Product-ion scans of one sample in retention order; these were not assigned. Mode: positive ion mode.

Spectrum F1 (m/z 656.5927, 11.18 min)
# mz;norm. int. [%]
134.9887;1
287.2132;1
654.6363;1
656.5938;100

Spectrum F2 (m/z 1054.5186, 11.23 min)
# mz;norm. int. [%]
146.9777;22
216.9249;6
226.9505;16
421.2307;87
422.2347;17
599.4407;6
599.4991;17
600.5054;8
723.4926;35
724.4416;7
724.5056;17
782.4388;12
782.5695;100
783.3727;6
783.5765;46
784.5690;19
850.5713;14
850.6766;15
850.7465;6
851.6080;7
851.6586;7
851.6921;10

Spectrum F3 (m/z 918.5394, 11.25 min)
# mz;norm. int. [%]
146.9809;56
164.9895;5
226.9470;6
577.5157;23
578.5331;8
599.5029;38
600.5017;21
601.5144;5
723.3876;7
723.4940;54
724.5015;24
725.5045;8
782.3652;5
782.4440;12
782.5621;100
783.5782;41
784.5719;10
785.5804;5
850.6736;31
851.5905;7
851.6752;15
852.6788;7

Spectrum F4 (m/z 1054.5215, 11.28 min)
# mz;norm. int. [%]
146.9798;23
158.9734;3
226.9542;12
421.2288;42
422.2356;9
577.5179;4
599.4854;12
600.4966;10
656.5867;3
723.3976;5
723.4779;20
724.4719;5
782.5661;100
783.4207;4
783.4697;10
783.5699;62
784.5660;12
850.5573;6
850.6693;15
851.5637;3
851.6714;6
852.6689;4

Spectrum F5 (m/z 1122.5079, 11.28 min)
# mz;norm. int. [%]
146.9780;10
226.9267;6
226.9555;7
362.9368;5
421.2114;7
599.4365;5
723.4969;16
724.4865;8
782.3795;7
782.4473;9
782.5624;100
783.4549;10
783.5799;49
784.5162;10
784.5800;10
850.4246;5
850.5543;14
850.6668;13
851.5150;8
851.5499;11
851.6628;7
921.5629;5

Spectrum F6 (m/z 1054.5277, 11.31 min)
# mz;norm. int. [%]
146.9746;9
226.9488;8
306.9411;3
321.1475;6
421.2321;20
422.2417;4
430.9009;3
599.5003;14
600.4640;4
600.5067;6
723.4282;7
723.5023;30
724.4946;10
725.4820;4
782.4119;7
782.4535;10
782.5654;100
783.5679;42
784.5725;12
850.5720;7
850.6788;5
851.6884;4

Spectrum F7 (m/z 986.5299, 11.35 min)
# mz;norm. int. [%]
146.9818;33
226.9468;5
577.5204;8
599.4073;3
599.4849;15
600.5024;6
723.3932;3
723.4894;34
724.4970;15
725.4866;4
782.3280;3
782.3861;3
782.5640;100
783.4293;3
783.5609;42
784.5700;12
850.5222;4
850.5676;6
850.6720;10
851.5580;3
851.6359;7
983.7048;3

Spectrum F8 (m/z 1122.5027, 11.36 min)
# mz;norm. int. [%]
146.9843;6
226.9507;26
362.9164;6
421.2277;7
599.5045;15
723.4188;5
723.4909;13
724.4360;5
724.4980;13
780.5634;5
782.3748;6
782.5671;100
783.4208;8
783.5672;51
784.5255;6
784.5782;18
785.5195;5
785.5723;7
850.5502;19
850.6869;8
851.4993;7
851.5677;5

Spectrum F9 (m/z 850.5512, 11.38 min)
# mz;norm. int. [%]
146.9801;90
164.9738;3
164.9937;6
226.9516;10
265.2474;4
467.2448;7
577.5093;24
578.5218;13
599.4972;56
600.4133;3
600.5028;28
601.4844;4
723.3324;3
723.4923;60
724.4974;19
725.4921;9
780.5554;3
782.5655;100
783.4822;6
783.5688;49
784.5707;17
850.5588;4

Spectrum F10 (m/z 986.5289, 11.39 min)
# mz;norm. int. [%]
146.9815;21
158.9704;3
226.9369;6
337.0950;4
467.1597;3
577.5093;7
599.4988;15
600.4372;6
600.5021;6
723.4848;19
724.4991;10
725.4984;5
782.5663;100
783.4147;3
783.5654;50
784.5256;6
784.5768;15
850.5425;6
850.6662;9
851.5544;3
851.6232;4
851.6675;5

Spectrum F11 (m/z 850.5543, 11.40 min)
# mz;norm. int. [%]
146.9806;90
158.9604;4
164.9899;4
226.9529;6
239.2373;3
467.2156;4
526.3245;3
577.5162;27
578.5293;11
599.4951;50
600.5099;21
601.4989;5
723.3278;4
723.4896;44
724.4199;6
724.4965;26
725.4952;4
780.5484;4
782.3975;4
782.5635;100
783.5657;40
784.5843;10

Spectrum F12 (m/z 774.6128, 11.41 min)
# mz;norm. int. [%]
146.9790;2
158.9459;2
158.9662;5
184.0751;19
185.0576;2
226.9364;6
228.9332;2
421.2339;4
456.3347;2
703.5798;2
703.6354;2
706.3633;3
706.4099;3
706.6264;100
707.4819;4
707.6329;42
708.5703;5
708.6390;15
709.6218;2
729.6226;2
760.5913;2
771.5667;2

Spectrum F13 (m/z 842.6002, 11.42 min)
# mz;norm. int. [%]
146.9823;8
226.9264;3
226.9527;7
231.0542;3
238.1533;2
241.9883;2
429.2856;2
430.9101;3
599.4898;4
600.4789;2
703.5646;3
704.5378;3
706.4615;6
706.5162;7
706.6255;100
706.7498;2
707.4198;3
707.6392;50
708.6082;13
709.6234;4
768.6021;2
782.5795;4

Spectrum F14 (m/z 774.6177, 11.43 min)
# mz;norm. int. [%]
146.9778;3
158.9639;2
184.0339;2
184.0715;13
226.9517;7
301.2074;2
338.2467;2
577.5236;2
702.6255;2
703.5850;2
706.3812;3
706.4237;4
706.4661;3
706.6259;100
707.3950;2
707.6274;52
708.6119;7
708.6553;7
709.6417;2
728.6086;5
729.5639;2
729.6196;4

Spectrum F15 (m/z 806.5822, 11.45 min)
# mz;norm. int. [%]
146.9460;2
146.9793;14
164.9946;1
184.0723;2
226.9560;1
421.2357;2
467.2591;1
479.2318;2
603.5391;3
624.4846;1
625.5073;7
626.5286;3
670.3449;1
670.4230;4
670.6095;100
671.6111;54
672.5423;3
672.6057;12
673.6223;2
674.5804;2
749.4981;6
750.4976;3

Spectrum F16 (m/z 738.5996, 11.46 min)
# mz;norm. int. [%]
367.2489;2
421.2256;1
670.4159;2
670.6094;100
671.4352;1
671.6143;49
672.6147;11
673.6320;2
674.6190;1
735.5744;2
736.5881;2

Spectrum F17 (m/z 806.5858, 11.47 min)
# mz;norm. int. [%]
146.9810;8
184.0696;3
603.5298;3
604.5375;1
623.4873;1
625.4613;2
625.5124;5
626.5150;2
670.6127;100
671.4655;2
671.6131;48
672.5156;1
672.6208;12
673.6151;2
674.6051;2
749.5176;3
750.5135;1

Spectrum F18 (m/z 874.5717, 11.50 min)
# mz;norm. int. [%]
146.9799;4
158.9640;95
213.1483;5
226.0011;3
226.1150;3
226.8200;3
226.9495;100
298.1418;3
369.2258;5
625.5380;5
670.4794;5
670.6086;54
671.5340;7
671.6158;21
672.5920;4
749.4774;5
749.5181;4
750.5076;3
808.5803;18
809.5443;3
810.5956;4

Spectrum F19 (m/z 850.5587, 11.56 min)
# mz;norm. int. [%]
146.9823;100
158.9635;92
164.9932;6
226.9493;81
467.2593;8
577.5168;27
578.5272;9
599.4351;13
599.5029;67
600.4361;12
600.4998;15
644.5972;41
645.5953;30
646.5820;13
723.4156;15
723.4909;65
724.4995;30
725.5060;6
782.5689;83
783.5607;51
784.5339;7
784.5723;14

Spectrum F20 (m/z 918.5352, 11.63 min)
# mz;norm. int. [%]
146.9809;19
158.9630;28
226.9496;100
294.9402;12
577.5165;9
578.5229;4
599.4222;4
599.5026;9
600.4903;4
644.4963;3
644.5828;15
645.5936;6
646.5955;3
723.4063;3
723.4802;10
724.4876;5
725.5007;4
782.4744;4
782.5604;20
783.5732;13
784.5757;3
850.6573;2

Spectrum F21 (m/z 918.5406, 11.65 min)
# mz;norm. int. [%]
146.9804;19
158.9633;35
226.9499;100
227.9463;4
267.1361;3
294.9370;12
299.1217;4
526.3176;3
577.5097;7
578.4912;3
599.5021;17
600.4985;6
644.4888;2
644.5942;22
645.5875;8
723.4910;20
724.4735;7
724.5121;7
782.5667;40
783.4991;4
783.5657;19
784.5679;5

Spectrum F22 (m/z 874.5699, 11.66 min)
# mz;norm. int. [%]
146.9715;12
158.9234;7
158.9629;100
226.9493;83
227.9498;5
251.1585;7
298.1609;9
421.2272;8
625.4832;6
626.5143;8
644.5886;5
670.5984;33
671.6138;22
672.5258;4
672.6159;8
737.5643;6
749.4341;5
750.5203;5
808.5708;22
809.5483;10

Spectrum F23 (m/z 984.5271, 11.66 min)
# mz;norm. int. [%]
146.9800;8
158.9616;22
226.8846;3
226.9507;100
227.9500;6
294.9211;6
337.0978;5
362.9268;4
363.0260;2
365.0626;2
365.1339;9
366.1433;2
599.5009;8
644.5875;10
645.5883;7
723.4700;9
724.4902;6
782.4426;4
782.5562;27
783.5568;14
784.5753;3
850.6519;3

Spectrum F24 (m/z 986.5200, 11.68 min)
# mz;norm. int. [%]
146.9448;3
146.9808;8
158.9633;28
164.9855;3
226.9513;100
227.9528;4
294.9412;10
355.0638;3
365.1317;7
366.1334;4
577.5193;5
599.5027;9
644.5891;6
645.6020;5
723.4882;15
724.4542;6
782.5690;44
783.4744;7
783.5744;16
784.5027;3
784.5753;7
850.5743;4

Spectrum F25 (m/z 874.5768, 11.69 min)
# mz;norm. int. [%]
146.9812;13
158.9646;100
159.9468;5
224.9934;5
226.8799;7
226.9517;99
227.0014;6
265.2522;5
465.1310;5
532.3263;6
625.5054;6
644.4789;5
644.5908;6
670.6192;33
671.6079;20
672.6235;6
749.5176;13
806.5621;7
808.5889;20
809.6006;9

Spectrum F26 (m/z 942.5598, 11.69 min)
# mz;norm. int. [%]
146.9789;5
158.9653;32
164.9880;3
203.1077;3
226.9496;100
252.9551;3
294.9364;11
319.1790;2
476.2915;2
625.5058;3
626.5186;3
645.6003;3
670.6078;13
671.5510;3
671.6091;12
749.5034;3
750.4929;4
806.5614;2
808.5771;5
809.5859;4
940.7673;3

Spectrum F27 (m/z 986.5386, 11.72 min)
# mz;norm. int. [%]
146.9800;11
158.9621;27
226.9501;100
227.9533;4
294.9336;8
362.9236;5
365.1387;10
366.1394;5
578.5234;6
599.4058;4
599.4843;16
600.4891;9
644.5471;6
644.5954;13
723.4922;23
724.4765;12
782.4215;6
782.5635;85
783.4493;6
783.5678;57
784.5843;7
850.5122;5

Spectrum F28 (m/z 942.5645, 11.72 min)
# mz;norm. int. [%]
146.9575;2
146.9787;5
158.9279;4
158.9615;31
226.8878;3
226.9513;100
227.9305;4
294.9336;18
430.9259;3
506.3358;3
625.5176;3
644.6002;3
670.5576;5
670.6083;25
671.5995;9
749.4349;3
749.5094;3
750.4771;3
806.5871;2
808.5569;4
808.6093;4
810.6072;3

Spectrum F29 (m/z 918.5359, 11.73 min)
# mz;norm. int. [%]
146.9819;56
158.9639;27
226.9506;100
294.9244;7
577.5148;11
599.4205;4
599.5025;23
600.5052;13
644.5348;4
644.5839;12
645.5794;5
645.6068;5
723.4858;35
724.4240;5
724.4908;14
725.4850;5
782.3124;4
782.4073;4
782.5671;75
783.5687;37
784.5038;5
784.5797;12

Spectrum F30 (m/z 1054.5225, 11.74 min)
# mz;norm. int. [%]
146.9780;17
158.9309;4
158.9704;8
226.9516;96
294.9432;14
341.2040;4
362.9143;10
430.8961;7
577.5191;5
599.4952;11
723.3383;5
723.4254;5
723.5067;23
724.4886;9
782.4688;9
782.5641;100
783.5688;37
784.5805;8
785.5588;5
850.5214;4
851.4183;5
851.5790;5

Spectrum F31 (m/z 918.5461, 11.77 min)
# mz;norm. int. [%]
146.9821;61
158.9637;23
188.0025;4
226.9534;60
270.9755;4
294.9367;8
577.5079;14
578.5239;4
599.3969;4
599.5032;29
600.4528;8
600.5043;9
644.5671;9
645.6078;6
723.3900;5
723.4850;42
724.4977;16
782.4076;6
782.5663;100
783.5682;40
784.4703;5
784.5649;8

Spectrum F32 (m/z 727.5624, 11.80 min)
# mz;norm. int. [%]
133.1105;4
219.0967;3
226.9408;3
359.2195;100
360.1705;7
360.2212;18
361.1991;3
369.3426;3
421.2250;9
565.3909;3
658.6309;3
685.4070;9
685.4494;6
687.4463;3
725.6005;3
727.5651;40

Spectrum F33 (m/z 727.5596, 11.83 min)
# mz;norm. int. [%]
109.0742;3
175.1521;3
179.1279;3
179.1887;3
184.0562;3
226.9541;3
252.9622;3
341.2180;3
357.1898;4
359.1329;4
359.2160;100
360.2221;28
361.2281;6
369.3397;4
421.2292;8
644.5861;3
685.4283;10
686.4225;4
686.4558;5
687.4349;4
725.5399;3
727.5616;46

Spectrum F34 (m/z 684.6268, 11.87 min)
# mz;norm. int. [%]
128.1378;5
134.1014;6
176.0731;5
194.1873;6
358.3153;5
421.2115;10
644.5924;7
684.6261;100

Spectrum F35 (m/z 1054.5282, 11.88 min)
# mz;norm. int. [%]
146.9832;25
226.9518;28
294.9404;6
362.9301;4
577.5395;3
599.4446;6
599.4955;17
600.4865;4
723.4802;27
723.5361;6
724.4841;8
724.5228;10
782.2859;3
782.4586;11
782.5660;100
783.4297;4
783.5728;49
784.2315;3
784.5916;11
850.4918;4
850.5496;8
851.5764;4

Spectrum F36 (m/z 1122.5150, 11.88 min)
# mz;norm. int. [%]
146.9826;7
226.9523;16
227.9407;5
270.9770;5
362.9324;5
430.9124;5
449.1133;5
474.9382;5
599.5162;7
600.5056;5
723.4896;15
724.4763;9
780.4658;6
780.5471;5
782.5656;100
783.4580;6
783.5799;79
784.5272;5
784.5765;12
850.4832;6
850.5582;13
851.5455;5

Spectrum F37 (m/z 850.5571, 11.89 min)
# mz;norm. int. [%]
146.9809;91
147.9842;4
158.9648;5
164.9928;6
188.0063;3
226.9516;7
441.2378;5
467.2610;6
577.5155;23
578.5211;12
599.4998;43
600.3998;4
600.5058;26
601.5120;9
723.4903;58
724.4991;21
725.5002;8
782.4471;9
782.5663;100
783.3823;3
783.5706;44
784.5710;15

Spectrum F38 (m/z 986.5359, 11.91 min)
# mz;norm. int. [%]
146.9811;19
158.9612;8
226.9538;19
270.9822;4
294.9463;4
421.2123;4
421.2558;3
577.5121;7
599.5013;18
600.4462;3
600.5045;6
644.5763;4
723.5020;34
724.5010;16
780.5549;7
782.4099;10
782.5718;100
783.5822;48
784.4314;4
784.4989;4
784.5755;15
850.5652;6

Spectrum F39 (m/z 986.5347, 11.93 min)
# mz;norm. int. [%]
146.9828;30
158.9629;7
226.9141;4
226.9497;21
270.9803;4
294.9372;7
337.1013;6
577.5291;6
578.5281;3
599.5012;18
600.4883;8
723.4978;35
724.4401;6
724.4939;17
780.5417;5
782.4318;10
782.5656;100
783.5655;63
784.5731;12
785.5837;4
850.5497;5
851.5756;3

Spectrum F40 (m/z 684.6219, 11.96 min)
# mz;norm. int. [%]
158.9619;4
319.1751;5
546.9543;4
684.6240;100

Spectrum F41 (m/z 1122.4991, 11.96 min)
# mz;norm. int. [%]
216.9225;8
226.9479;24
231.1115;4
284.9581;4
337.1169;5
362.9198;9
421.2224;9
430.8938;5
599.5018;8
723.3966;5
723.4880;16
724.4633;8
724.4955;7
780.5286;5
782.4207;6
782.5615;100
783.3394;4
783.4275;5
783.5526;46
784.5629;14
850.5508;13
851.5297;6

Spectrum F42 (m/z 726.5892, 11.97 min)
# mz;norm. int. [%]
133.0016;3
158.9627;5
306.1929;3
355.1489;3
357.1984;3
359.1653;4
359.2122;26
360.1938;4
360.2248;5
361.2199;4
421.2352;8
658.4105;3
658.4913;6
658.6094;100
659.3270;3
659.6024;36
660.5744;5
660.6263;11
666.4878;3
685.3288;4
685.4164;14
686.4169;5

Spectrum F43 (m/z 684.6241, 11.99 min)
# mz;norm. int. [%]
226.9512;8
321.1257;5
331.2603;6
351.0210;5
421.2327;11
422.2216;6
682.3976;5
684.6245;100

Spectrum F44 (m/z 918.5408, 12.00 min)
# mz;norm. int. [%]
146.9805;74
158.9647;10
164.9932;5
226.9436;17
239.2333;3
467.2529;4
577.5085;20
578.5225;7
579.5064;4
599.5013;43
600.5038;18
601.5076;6
723.4909;42
724.4897;15
725.4930;10
782.3734;7
782.5620;100
783.4340;7
783.5650;49
784.5703;14
785.5751;6
851.6851;4

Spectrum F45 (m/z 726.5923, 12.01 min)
# mz;norm. int. [%]
226.9429;4
271.1639;3
330.0859;3
357.2107;6
360.2165;6
362.0505;4
421.2282;6
542.4965;4
647.2107;3
657.5970;4
658.4485;6
658.6104;100
659.5069;7
659.6091;63
660.4064;3
660.5597;4
660.6133;14
666.4708;4
685.3795;3
685.4448;15
686.4506;4

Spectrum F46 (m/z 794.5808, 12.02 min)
# mz;norm. int. [%]
98.0983;4
99.0905;5
146.9788;18
158.9612;5
177.0439;4
226.9503;4
252.9593;4
369.3599;4
421.2339;6
476.9646;4
591.4587;4
613.5036;7
625.5150;4
658.4073;6
658.4732;11
658.6110;100
659.4844;7
659.5406;6
659.6072;37
660.6064;7
722.6430;4
735.5109;10

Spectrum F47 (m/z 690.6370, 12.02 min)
# mz;norm. int. [%]
158.9641;6
166.0616;4
176.0608;5
216.9267;8
221.0601;5
259.9547;4
270.9724;5
278.1383;5
311.2888;6
323.2172;6
375.2010;4
416.9461;4
421.2307;22
422.2290;7
687.6003;5
687.6371;6
688.5515;16
688.6030;32
690.6284;100

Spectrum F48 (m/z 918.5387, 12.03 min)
# mz;norm. int. [%]
146.9809;73
158.9634;6
164.9926;3
218.9065;4
226.9492;14
265.2534;3
294.9419;3
577.5170;16
578.4988;6
578.5325;5
599.4921;34
600.5026;20
601.5033;3
723.3740;4
723.4927;45
724.4855;20
725.5113;5
782.3442;4
782.4337;8
782.5687;100
783.5626;34
784.5684;16

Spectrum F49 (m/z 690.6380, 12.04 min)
# mz;norm. int. [%]
216.9297;4
219.1465;3
226.9518;6
265.0723;3
323.1770;3
421.2228;9
432.3877;3
687.3906;6
687.4471;4
687.6270;3
688.4705;8
688.5204;6
688.6183;27
690.6350;100

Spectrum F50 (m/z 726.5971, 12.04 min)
# mz;norm. int. [%]
146.9808;4
158.9658;5
226.9483;5
357.1876;4
357.2202;4
359.2144;7
360.2036;5
366.1442;3
421.1371;3
421.2244;3
456.8497;3
542.4827;5
658.4914;6
658.6082;100
659.6119;36
660.6051;14
666.4987;6
685.4231;7
685.4531;10
686.4077;6

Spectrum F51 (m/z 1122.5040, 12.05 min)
# mz;norm. int. [%]
146.9771;12
216.9230;5
223.0929;5
226.9509;41
294.9322;8
362.9104;8
430.9037;9
599.5013;11
723.2097;5
723.4897;28
724.5058;10
782.3922;14
782.5606;100
783.2809;6
783.4228;6
783.4728;9
783.5726;46
784.5322;12
850.4954;5
850.5477;21
851.5367;10
919.5356;6

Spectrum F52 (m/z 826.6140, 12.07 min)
# mz;norm. int. [%]
140.0658;3
146.9794;5
158.9651;4
226.9520;8
294.9405;4
421.2026;4
526.2521;10
542.2441;5
688.5378;5
688.6140;23
689.5341;4
689.6265;18
690.4261;6
690.4777;8
690.6371;100
691.5195;4
691.5549;6
691.6380;59
692.6099;12
756.5023;3
757.5397;4
824.4931;6

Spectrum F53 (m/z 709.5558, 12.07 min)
# mz;norm. int. [%]
159.1128;5
215.0009;5
226.9419;6
311.1098;7
323.0887;5
323.1923;12
332.1978;5
336.2274;6
340.1797;5
341.2017;100
342.2130;22
343.1870;6
421.2118;7

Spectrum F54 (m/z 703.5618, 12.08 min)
# mz;norm. int. [%]
95.0919;2
158.9602;3
161.1265;4
184.0468;3
184.0769;10
195.0980;2
226.8896;2
226.9109;3
226.9508;33
233.2282;2
292.9676;2
294.9278;3
333.2066;15
334.2083;4
335.2186;100
336.1425;4
336.2162;25
337.2264;4
700.6464;2
701.5038;8
701.5500;7
703.5627;55

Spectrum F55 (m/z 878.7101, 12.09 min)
# mz;norm. int. [%]
146.9823;54
158.9645;22
200.9485;6
226.9495;16
270.9706;11
362.9258;9
465.2441;8
467.2481;6
623.5103;7
625.5149;16
748.4910;6
749.5043;40
751.5377;7
782.5706;10
808.5762;27
809.5006;6
809.5560;13
809.6000;32
810.5737;6
810.6249;7
811.6188;6
878.7056;100

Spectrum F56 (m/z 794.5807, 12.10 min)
# mz;norm. int. [%]
95.0820;7
146.9849;13
164.0056;9
184.0733;5
187.0816;4
198.0890;4
226.9451;5
336.9280;4
421.2314;7
599.5024;5
614.4702;4
657.3618;5
658.5552;25
658.6105;100
659.5231;6
659.6172;39
660.6019;5
661.5837;5
723.4722;4
737.5049;4
751.4277;4
782.5682;5

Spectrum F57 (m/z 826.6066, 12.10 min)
# mz;norm. int. [%]
146.9855;8
184.0765;4
200.9552;5
216.9274;7
226.9516;5
321.1317;5
526.2471;18
542.2534;9
550.4103;4
551.4948;7
688.5161;6
688.5706;11
688.6201;27
689.6135;11
690.5074;7
690.6404;100
691.6371;28
692.6431;9
756.5531;5
782.5944;5
824.4594;8
824.5141;11

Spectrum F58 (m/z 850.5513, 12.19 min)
# mz;norm. int. [%]
146.9803;61
147.9856;2
164.9912;5
226.9441;2
239.2332;3
467.2480;3
526.3259;2
577.5145;25
578.5182;8
579.5241;3
597.4838;2
599.4968;46
600.5003;19
601.5005;6
723.4890;51
724.4961;23
725.5039;6
780.5389;2
782.5625;100
783.5660;40
784.5734;11
785.5750;3

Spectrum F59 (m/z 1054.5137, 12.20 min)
# mz;norm. int. [%]
146.9810;12
226.9118;3
226.9513;9
362.9221;3
421.2284;21
422.2280;4
430.9055;5
577.5116;7
599.5028;11
600.5023;7
723.3820;3
723.4857;25
724.4889;14
725.4834;3
725.5186;3
780.5515;6
782.5615;100
783.4539;6
783.5655;45
784.5727;13
850.5562;7
851.5612;3

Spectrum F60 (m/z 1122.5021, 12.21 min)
# mz;norm. int. [%]
146.9813;14
184.0734;3
226.9521;12
362.9293;4
430.8713;2
430.9054;3
498.8916;3
599.4779;6
599.5057;7
600.4920;4
723.5010;12
724.4927;7
725.4988;2
780.5640;4
782.3157;2
782.5655;100
783.4121;3
783.5662;45
784.5793;15
785.5621;3
850.5538;20
851.5548;7

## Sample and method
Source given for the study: animalia
Mass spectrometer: maXis
Preparation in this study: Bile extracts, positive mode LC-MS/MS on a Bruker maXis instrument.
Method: positive mode LC-MS/MS, maXis
Material: bile
Study: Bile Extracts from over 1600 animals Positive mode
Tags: Bile Acids, Animals, Bile Salts
